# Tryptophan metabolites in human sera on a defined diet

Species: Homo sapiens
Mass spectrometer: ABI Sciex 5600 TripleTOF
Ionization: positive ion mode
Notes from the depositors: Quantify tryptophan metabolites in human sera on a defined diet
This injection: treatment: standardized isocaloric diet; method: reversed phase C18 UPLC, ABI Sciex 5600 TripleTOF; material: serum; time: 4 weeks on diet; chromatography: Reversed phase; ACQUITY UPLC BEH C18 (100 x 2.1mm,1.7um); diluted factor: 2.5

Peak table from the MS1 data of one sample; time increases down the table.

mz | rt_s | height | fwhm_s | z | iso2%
81.076 | 543 | 5.9e2 | 9 | - | -
137.146 | 543 | 5.6e2 | 14 | - | -
123.128 | 543 | 3.2e2 | 18 | - | -
157.138 | 543 | 2.4e2 | 14 | - | -
105.079 | 543 | 2.3e2 | 16 | - | -
99.089 | 543 | 2.1e2 | 14 | - | -
285.203 | 543 | 1.7e2 | 34 | - | -
151.090 | 543 | 9.9e1 | 18 | - | -
239.154 | 545 | 1.3e2 | 18 | - | -
97.072 | 545 | 1.3e2 | 21 | - | -
127.087 | 545 | 9.7e1 | 14 | - | -
209.963 | 545 | 9.5e1 | 18 | - | -
277.174 | 547 | 5.9e2 | 14 | - | -
141.001 | 547 | 1.7e2 | 14 | - | -
353.362 | 547 | 1.6e2 | 37 | - | -
252.130 | 547 | 9.9e1 | 39 | - | -
225.282 | 547 | 8.5e1 | 18 | - | -
171.166 | 547 | 7.8e1 | 23 | - | -
67.030 | 547 | 6.6e1 | 18 | - | -
91.019 | 547 | 5.2e1 | 14 | - | -
117.945 | 550 | 8.8e2 | 11 | - | -
124.976 | 550 | 7.8e2 | 28 | - | -
463.345 | 550 | 6.9e2 | 9 | - | -
98.969 | 550 | 6.9e2 | 28 | - | -
126.975 | 550 | 5.7e2 | 16 | - | -
369.399 | 550 | 5.7e2 | 14 | - | -
195.933 | 550 | 4.9e2 | 30 | - | -
100.965 | 550 | 4.7e2 | 11 | - | -
293.170 | 550 | 4.3e2 | 14 | - | -
391.333 | 550 | 4.3e2 | 32 | - | -
315.272 | 550 | 4.1e2 | 25 | - | -
281.169 | 550 | 3.9e2 | 16 | - | -
194.137 | 550 | 3.7e2 | 16 | - | -
143.972 | 550 | 3.5e2 | 23 | - | -
124.098 | 550 | 3.2e2 | 32 | - | -
441.363 | 550 | 3.1e2 | 16 | - | -
381.321 | 550 | 2.8e2 | 7 | - | -
97.963 | 550 | 2.7e2 | 28 | - | -
84.966 | 550 | 2.6e2 | 28 | - | -
114.981 | 550 | 2.5e2 | 30 | - | -
383.340 | 550 | 2.4e2 | 7 | - | -
234.117 | 550 | 2.4e2 | 57 | - | -
220.204 | 550 | 2.4e2 | 25 | - | -
341.203 | 550 | 2.2e2 | 11 | - | -
209.139 | 550 | 2.2e2 | 11 | - | -
130.097 | 550 | 2.1e2 | 11 | - | -
392.336 | 550 | 1.9e2 | 11 | - | -
325.203 | 550 | 1.9e2 | 32 | - | -
303.920 | 550 | 1.8e2 | 9 | - | -
145.969 | 550 | 1.8e2 | 11 | - | -
125.976 | 550 | 1.8e2 | 37 | - | -
299.176 | 550 | 1.7e2 | 34 | - | -
137.073 | 550 | 1.7e2 | 14 | - | -
175.994 | 550 | 1.7e2 | 7 | - | -
237.136 | 550 | 1.7e2 | 14 | - | -
171.097 | 550 | 1.6e2 | 7 | - | -
182.981 | 550 | 1.6e2 | 37 | - | -
123.092 | 550 | 1.4e2 | 32 | - | -
366.271 | 550 | 1.3e2 | 16 | - | -
224.093 | 550 | 1.3e2 | 11 | - | -
140.001 | 550 | 1.2e2 | 11 | - | -
107.959 | 550 | 1.1e2 | 53 | - | -
145.063 | 550 | 1.1e2 | 18 | - | -
144.079 | 550 | 1.1e2 | 25 | - | -
217.886 | 550 | 1.1e2 | 30 | - | -
101.949 | 550 | 1.0e2 | 28 | - | -
271.180 | 550 | 1.0e2 | 23 | - | -
351.346 | 550 | 1.0e2 | 16 | - | -
86.067 | 550 | 9.4e1 | 30 | - | -
212.904 | 550 | 9.1e1 | 39 | - | -
87.949 | 550 | 8.8e1 | 46 | - | -
262.889 | 550 | 8.7e1 | 18 | - | -
113.045 | 550 | 8.5e1 | 30 | - | -
167.089 | 550 | 8.0e1 | 14 | - | -
135.056 | 550 | 6.7e1 | 25 | - | -
238.169 | 552 | 6.8e2 | 14 | - | -
241.172 | 552 | 3.2e2 | 11 | - | -
69.998 | 552 | 2.7e2 | 28 | - | -
84.003 | 552 | 2.1e2 | 30 | - | -
193.105 | 552 | 1.8e2 | 14 | - | -
241.131 | 552 | 7.9e1 | 37 | - | -
83.946 | 552 | 6.6e1 | 11 | - | -
75.951 | 552 | 5.7e1 | 21 | - | -
82.020 | 552 | 5.1e1 | 23 | - | -
207.196 | 552 | 5.0e1 | 16 | - | -
184.905 | 552 | 4.5e1 | 30 | - | -
379.304 | 559 | 4.1e2 | 21 | - | -
273.202 | 561 | 8.7e2 | 7 | - | -
255.189 | 561 | 4.7e2 | 7 | - | -
177.146 | 561 | 2.2e2 | 11 | - | -
337.203 | 561 | 1.2e2 | 14 | - | -
183.120 | 564 | 3.8e2 | 9 | - | -
300.180 | 564 | 1.7e2 | 16 | - | -
233.139 | 564 | 1.1e2 | 14 | - | -
200.096 | 564 | 8.2e1 | 48 | - | -
293.175 | 566 | 6.2e2 | 11 | - | -
339.307 | 566 | 5.8e2 | 21 | - | -
315.216 | 566 | 3.5e2 | 14 | - | -
209.141 | 566 | 3.1e2 | 11 | - | -
380.307 | 566 | 2.5e2 | 11 | - | -
369.235 | 566 | 1.6e2 | 11 | - | -
208.154 | 566 | 1.6e2 | 34 | - | -
271.238 | 568 | 5.9e2 | 14 | - | -
235.158 | 568 | 1.5e2 | 14 | - | -
169.105 | 568 | 9.9e1 | 16 | - | -
235.195 | 570 | 2.9e2 | 16 | - | -
305.194 | 570 | 1.4e2 | 44 | - | -
197.109 | 570 | 1.4e2 | 16 | - | -
102.963 | 570 | 1.2e2 | 21 | - | -
336.170 | 570 | 1.1e2 | 23 | - | -
275.922 | 570 | 1.0e2 | 28 | - | -
101.949 | 570 | 9.9e1 | 25 | - | -
99.052 | 570 | 8.4e1 | 83 | - | -
167.052 | 570 | 8.0e1 | 25 | - | -
143.121 | 570 | 8.0e1 | 41 | - | -
127.972 | 570 | 7.0e1 | 21 | - | -
339.215 | 570 | 6.6e1 | 18 | - | -
270.239 | 573 | 9.6e2 | 11 | - | -
214.204 | 573 | 6.1e2 | 11 | - | -
53.016 | 573 | 4.0e2 | 37 | - | -
55.012 | 573 | 2.9e2 | 32 | - | -
313.186 | 573 | 2.4e2 | 28 | - | -
197.176 | 573 | 2.4e2 | 14 | - | -
310.237 | 573 | 1.7e2 | 18 | - | -
327.117 | 573 | 1.1e2 | 37 | - | -
261.180 | 573 | 1.0e2 | 16 | - | -
107.960 | 573 | 9.3e1 | 34 | - | -
96.053 | 573 | 7.5e1 | 30 | - | -
144.079 | 573 | 6.5e1 | 16 | - | -
143.048 | 573 | 5.2e1 | 18 | - | -
98.069 | 573 | 4.6e1 | 16 | - | -
232.162 | 575 | 9.3e2 | 9 | - | -
124.976 | 575 | 8.4e2 | 83 | - | -
122.108 | 575 | 7.7e2 | 48 | - | -
98.969 | 575 | 7.4e2 | 85 | - | -
145.944 | 575 | 6.2e2 | 76 | - | -
97.973 | 575 | 4.5e2 | 28 | - | -
113.973 | 575 | 3.8e2 | 83 | - | -
117.969 | 575 | 3.8e2 | 9 | - | -
109.111 | 575 | 3.6e2 | 9 | - | -
183.123 | 575 | 3.5e2 | 12 | - | -
100.965 | 575 | 3.3e2 | 48 | - | -
195.159 | 575 | 3.3e2 | 21 | - | -
140.106 | 575 | 3.2e2 | 12 | - | -
108.090 | 575 | 3.0e2 | 18 | - | -
234.008 | 575 | 2.9e2 | 14 | - | -
199.192 | 575 | 2.7e2 | 12 | - | -
114.101 | 575 | 2.7e2 | 80 | - | -
122.974 | 575 | 2.6e2 | 12 | - | -
145.970 | 575 | 2.4e2 | 9 | - | -
258.916 | 575 | 2.1e2 | 16 | - | -
110.069 | 575 | 2.1e2 | 9 | - | -
123.065 | 575 | 2.0e2 | 23 | - | -
151.127 | 575 | 1.7e2 | 21 | - | -
136.125 | 575 | 1.5e2 | 16 | - | -
188.076 | 575 | 1.4e2 | 21 | - | -
126.067 | 575 | 1.3e2 | 25 | - | -
325.198 | 575 | 1.2e2 | 18 | - | -
132.078 | 575 | 1.2e2 | 67 | - | -
99.957 | 575 | 1.1e2 | 99 | - | -
118.948 | 575 | 1.0e2 | 25 | - | -
102.021 | 575 | 8.4e1 | 69 | - | -
138.001 | 575 | 7.9e1 | 48 | - | -
217.183 | 575 | 7.4e1 | 14 | - | -
205.180 | 575 | 7.2e1 | 18 | - | -
104.079 | 575 | 6.8e1 | 51 | - | -
86.067 | 575 | 6.8e1 | 34 | - | -
166.103 | 575 | 6.5e1 | 18 | - | -
158.133 | 575 | 6.3e1 | 25 | - | -
80.055 | 577 | 5.0e2 | 85 | - | -
393.323 | 577 | 4.1e2 | 12 | - | -
155.122 | 577 | 4.1e2 | 11 | - | -
128.963 | 577 | 3.8e2 | 80 | - | -
213.171 | 577 | 2.8e2 | 21 | - | -
252.226 | 577 | 1.9e2 | 37 | - | -
203.075 | 577 | 1.4e2 | 51 | - | -
167.088 | 577 | 1.3e2 | 34 | - | -
116.984 | 577 | 1.1e2 | 44 | - | -
243.910 | 577 | 9.4e1 | 23 | - | -
224.097 | 577 | 6.5e1 | 23 | - | -
368.285 | 577 | 6.3e1 | 21 | - | -
68.998 | 577 | 5.9e1 | 28 | - | -
59.052 | 577 | 5.5e1 | 23 | - | -
315.125 | 580 | 6.0e2 | 11 | - | -
207.160 | 580 | 5.1e2 | 14 | - | -
186.976 | 580 | 4.6e2 | 32 | - | -
111.091 | 580 | 3.7e2 | 14 | - | -
139.089 | 580 | 3.0e2 | 14 | - | -
251.195 | 580 | 2.0e2 | 14 | - | -
172.995 | 580 | 1.9e2 | 48 | - | -
119.098 | 580 | 1.5e2 | 14 | - | -
109.075 | 580 | 1.4e2 | 21 | - | -
299.154 | 582 | 5.7e2 | 14 | - | -
350.273 | 582 | 3.3e2 | 23 | - | -
265.173 | 582 | 2.1e2 | 18 | - | -
268.135 | 582 | 9.2e1 | 30 | - | -
83.945 | 582 | 5.8e1 | 18 | - | -
229.169 | 584 | 1.0e3 | 21 | - | -
358.151 | 584 | 8.7e2 | 18 | - | -
328.288 | 584 | 8.5e2 | 14 | - | -
323.186 | 584 | 2.1e2 | 28 | - | -
90.514 | 584 | 1.6e2 | 55 | - | -
138.141 | 584 | 1.5e2 | 16 | - | -
125.997 | 584 | 7.7e1 | 94 | - | -
269.167 | 587 | 4.6e2 | 16 | - | -
263.156 | 587 | 2.4e2 | 28 | - | -
191.126 | 589 | 3.0e2 | 14 | - | -
300.178 | 589 | 2.9e2 | 12 | - | -
221.139 | 589 | 2.4e2 | 18 | - | -
213.134 | 589 | 2.4e2 | 21 | - | -
94.973 | 589 | 2.2e2 | 62 | - | -
223.158 | 589 | 2.0e2 | 21 | - | -
123.110 | 589 | 2.0e2 | 11 | - | -
257.166 | 589 | 1.9e2 | 23 | - | -
198.171 | 589 | 1.9e2 | 9 | - | -
383.342 | 589 | 1.9e2 | 44 | - | -
141.004 | 589 | 1.5e2 | 30 | - | -
227.156 | 589 | 1.5e2 | 21 | - | -
178.141 | 589 | 1.3e2 | 9 | - | -
274.122 | 589 | 1.2e2 | 41 | - | -
172.010 | 589 | 1.2e2 | 67 | - | -
141.082 | 589 | 1.1e2 | 32 | - | -
195.141 | 589 | 1.1e2 | 28 | - | -
158.019 | 589 | 9.6e1 | 39 | - | -
111.054 | 589 | 8.5e1 | 18 | - | -
134.083 | 589 | 6.5e1 | 9 | - | -
159.979 | 591 | 2.2e2 | 113 | - | -
369.233 | 591 | 1.9e2 | 9 | - | -
165.108 | 591 | 1.8e2 | 18 | - | -
138.992 | 591 | 1.1e2 | 94 | - | -
303.920 | 591 | 9.6e1 | 41 | - | -
61.011 | 593 | 1.2e2 | 44 | - | -
85.001 | 593 | 1.2e2 | 108 | - | -
214.204 | 596 | 8.5e2 | 9 | - | -
224.191 | 596 | 5.7e2 | 14 | - | -
310.200 | 596 | 2.9e2 | 28 | - | -
281.173 | 596 | 2.0e2 | 23 | - | -
207.125 | 596 | 1.7e2 | 28 | - | -
239.189 | 596 | 1.2e2 | 18 | - | -
211.156 | 596 | 1.1e2 | 39 | - | -
199.118 | 596 | 1.1e2 | 30 | - | -
105.079 | 596 | 7.9e1 | 30 | - | -
269.204 | 598 | 9.3e2 | 11 | - | -
226.206 | 598 | 7.1e2 | 7 | - | -
157.137 | 598 | 5.4e2 | 9 | - | -
209.176 | 598 | 3.5e2 | 7 | - | -
307.189 | 598 | 2.8e2 | 28 | - | -
249.141 | 598 | 2.3e2 | 21 | - | -
143.121 | 598 | 1.7e2 | 9 | - | -
145.064 | 598 | 1.5e2 | 18 | - | -
155.018 | 598 | 1.5e2 | 85 | - | -
186.006 | 598 | 1.3e2 | 21 | - | -
351.348 | 598 | 1.2e2 | 16 | - | -
110.019 | 598 | 1.1e2 | 28 | - | -
155.122 | 600 | 8.7e2 | 9 | - | -
153.106 | 600 | 7.0e2 | 9 | - | -
261.200 | 600 | 5.7e2 | 7 | - | -
135.093 | 600 | 5.3e2 | 14 | - | -
373.231 | 600 | 4.2e2 | 18 | - | -
97.969 | 600 | 3.5e2 | 16 | - | -
139.125 | 600 | 3.4e2 | 18 | - | -
107.094 | 600 | 3.1e2 | 9 | - | -
170.136 | 600 | 2.5e2 | 11 | - | -
210.133 | 600 | 1.7e2 | 57 | - | -
270.310 | 600 | 1.5e2 | 64 | - | -
93.077 | 600 | 1.3e2 | 16 | - | -
135.130 | 603 | 8.9e2 | 14 | - | -
355.216 | 603 | 6.9e2 | 14 | - | -
181.141 | 603 | 3.5e2 | 11 | - | -
163.129 | 603 | 3.1e2 | 9 | - | -
312.123 | 603 | 2.8e2 | 12 | - | -
121.112 | 603 | 2.2e2 | 23 | - | -
188.076 | 603 | 2.0e2 | 14 | - | -
265.170 | 603 | 1.7e2 | 25 | - | -
158.133 | 603 | 1.6e2 | 28 | - | -
316.221 | 603 | 1.5e2 | 18 | - | -
141.002 | 603 | 1.4e2 | 30 | - | -
267.155 | 603 | 1.4e2 | 25 | - | -
167.123 | 603 | 1.3e2 | 21 | - | -
271.295 | 603 | 1.2e2 | 37 | - | -
152.124 | 603 | 1.0e2 | 34 | - | -
115.100 | 603 | 8.5e1 | 23 | - | -
253.136 | 603 | 8.1e1 | 28 | - | -
115.950 | 603 | 8.0e1 | 46 | - | -
279.127 | 605 | 2.0e2 | 94 | - | -
310.272 | 605 | 1.9e2 | 23 | - | -
366.270 | 605 | 1.4e2 | 25 | - | -
327.182 | 605 | 1.0e2 | 18 | - | -
165.144 | 605 | 8.7e1 | 18 | - | -
222.172 | 607 | 4.6e2 | 21 | - | -
401.267 | 607 | 4.3e2 | 9 | - | -
251.193 | 607 | 2.2e2 | 11 | - | -
183.158 | 607 | 2.1e2 | 21 | - | -
305.196 | 607 | 1.8e2 | 11 | - | -
205.144 | 607 | 1.7e2 | 18 | - | -
218.953 | 607 | 1.6e2 | 11 | - | -
167.090 | 607 | 1.1e2 | 23 | - | -
139.089 | 607 | 1.0e2 | 34 | - | -
208.156 | 607 | 9.8e1 | 51 | - | -
351.274 | 607 | 9.5e1 | 23 | - | -
191.956 | 607 | 9.4e1 | 71 | - | -
293.208 | 607 | 9.3e1 | 32 | - | -
355.253 | 610 | 3.2e2 | 28 | - | -
270.202 | 610 | 2.8e2 | 21 | - | -
395.378 | 610 | 1.2e2 | 32 | - | -
353.239 | 610 | 1.1e2 | 25 | - | -
291.191 | 614 | 1.2e2 | 21 | - | -
104.017 | 614 | 1.1e2 | 85 | - | -
99.052 | 614 | 6.8e1 | 28 | - | -
169.139 | 616 | 2.7e2 | 23 | - | -
169.103 | 616 | 2.7e2 | 16 | - | -
127.050 | 616 | 1.6e2 | 9 | - | -
175.994 | 616 | 9.5e1 | 55 | - | -
151.090 | 619 | 5.5e2 | 18 | - | -
350.274 | 619 | 3.8e2 | 23 | - | -
313.182 | 619 | 2.2e2 | 60 | - | -
339.220 | 619 | 1.1e2 | 23 | - | -
100.084 | 619 | 9.6e1 | 28 | - | -
219.199 | 621 | 7.1e2 | 9 | - | -
397.279 | 621 | 6.4e2 | 9 | - | -
477.367 | 621 | 3.0e2 | 16 | - | -
275.199 | 621 | 2.7e2 | 14 | - | -
136.125 | 621 | 2.5e2 | 39 | - | -
110.969 | 621 | 2.4e2 | 14 | - | -
151.127 | 621 | 1.8e2 | 34 | - | -
221.142 | 621 | 1.4e2 | 32 | - | -
330.305 | 623 | 9.9e2 | 11 | - | -
215.151 | 623 | 9.4e2 | 9 | - | -
367.265 | 623 | 4.6e2 | 21 | - | -
129.066 | 623 | 4.5e2 | 14 | - | -
252.164 | 623 | 4.2e2 | 14 | - | -
369.359 | 623 | 2.1e2 | 18 | - | -
101.069 | 623 | 2.0e2 | 18 | - | -
233.181 | 623 | 1.9e2 | 11 | - | -
339.310 | 623 | 1.2e2 | 32 | - | -
53.847 | 623 | 1.1e2 | 182 | - | -
317.185 | 623 | 1.1e2 | 18 | - | -
181.103 | 623 | 9.2e1 | 46 | - | -
119.096 | 626 | 7.8e2 | 11 | - | -
213.532 | 626 | 6.9e2 | 9 | - | -
259.269 | 626 | 6.2e2 | 11 | - | -
109.110 | 626 | 6.0e2 | 9 | - | -
126.579 | 626 | 5.8e2 | 9 | - | -
133.113 | 626 | 5.7e2 | 14 | - | -
137.146 | 626 | 5.4e2 | 11 | - | -
196.191 | 626 | 5.0e2 | 7 | - | -
130.061 | 626 | 5.0e2 | 9 | - | -
195.139 | 626 | 4.5e2 | 9 | - | -
115.087 | 626 | 4.1e2 | 7 | - | -
105.079 | 626 | 3.9e2 | 9 | - | -
234.118 | 626 | 3.7e2 | 18 | 1 | -
138.995 | 626 | 3.4e2 | 18 | - | -
121.113 | 626 | 3.3e2 | 11 | - | -
97.072 | 626 | 3.3e2 | 14 | - | -
81.076 | 626 | 3.2e2 | 14 | - | -
135.130 | 626 | 2.8e2 | 14 | - | -
298.169 | 626 | 2.8e2 | 14 | - | -
91.061 | 626 | 2.7e2 | 18 | - | -
239.192 | 626 | 2.5e2 | 7 | - | -
141.105 | 626 | 2.4e2 | 14 | - | -
123.092 | 626 | 2.2e2 | 16 | - | -
371.148 | 626 | 1.8e2 | 60 | - | -
85.071 | 626 | 1.7e2 | 9 | - | -
130.097 | 626 | 1.7e2 | 18 | - | -
187.116 | 626 | 1.6e2 | 32 | - | -
94.073 | 626 | 1.3e2 | 117 | - | -
93.077 | 626 | 1.3e2 | 11 | - | -
137.110 | 626 | 1.3e2 | 16 | - | -
79.060 | 626 | 1.0e2 | 9 | - | -
181.140 | 626 | 9.3e1 | 21 | - | -
385.355 | 628 | 5.4e2 | 9 | - | -
247.161 | 628 | 3.8e2 | 14 | - | -
265.173 | 628 | 3.2e2 | 14 | - | -
186.168 | 628 | 2.5e2 | 14 | - | -
173.150 | 628 | 2.1e2 | 18 | - | -
235.159 | 628 | 1.5e2 | 34 | - | -
310.205 | 628 | 1.4e2 | 9 | - | -
311.184 | 628 | 1.1e2 | 71 | - | -
144.079 | 628 | 8.1e1 | 44 | - | -
252.186 | 630 | 9.0e2 | 11 | - | -
309.207 | 630 | 6.0e2 | 9 | - | -
299.174 | 630 | 4.3e2 | 39 | - | -
371.360 | 630 | 3.6e2 | 11 | - | -
368.285 | 630 | 3.2e2 | 23 | - | -
367.343 | 630 | 3.1e2 | 14 | - | -
236.966 | 630 | 2.8e2 | 51 | - | -
109.074 | 630 | 2.6e2 | 28 | - | -
392.337 | 630 | 2.5e2 | 32 | - | -
84.051 | 630 | 1.8e2 | 55 | - | -
275.922 | 630 | 1.8e2 | 9 | - | -
197.104 | 630 | 1.7e2 | 28 | - | -
101.972 | 630 | 1.6e2 | 12 | - | -
281.210 | 630 | 1.6e2 | 14 | - | -
123.110 | 630 | 1.5e2 | 28 | - | -
209.139 | 630 | 1.4e2 | 37 | - | -
191.126 | 630 | 1.3e2 | 14 | - | -
269.166 | 630 | 1.1e2 | 18 | - | -
353.358 | 633 | 1.0e2 | 18 | - | -
277.174 | 633 | 1.0e2 | 14 | - | -
157.100 | 633 | 7.5e1 | 28 | - | -
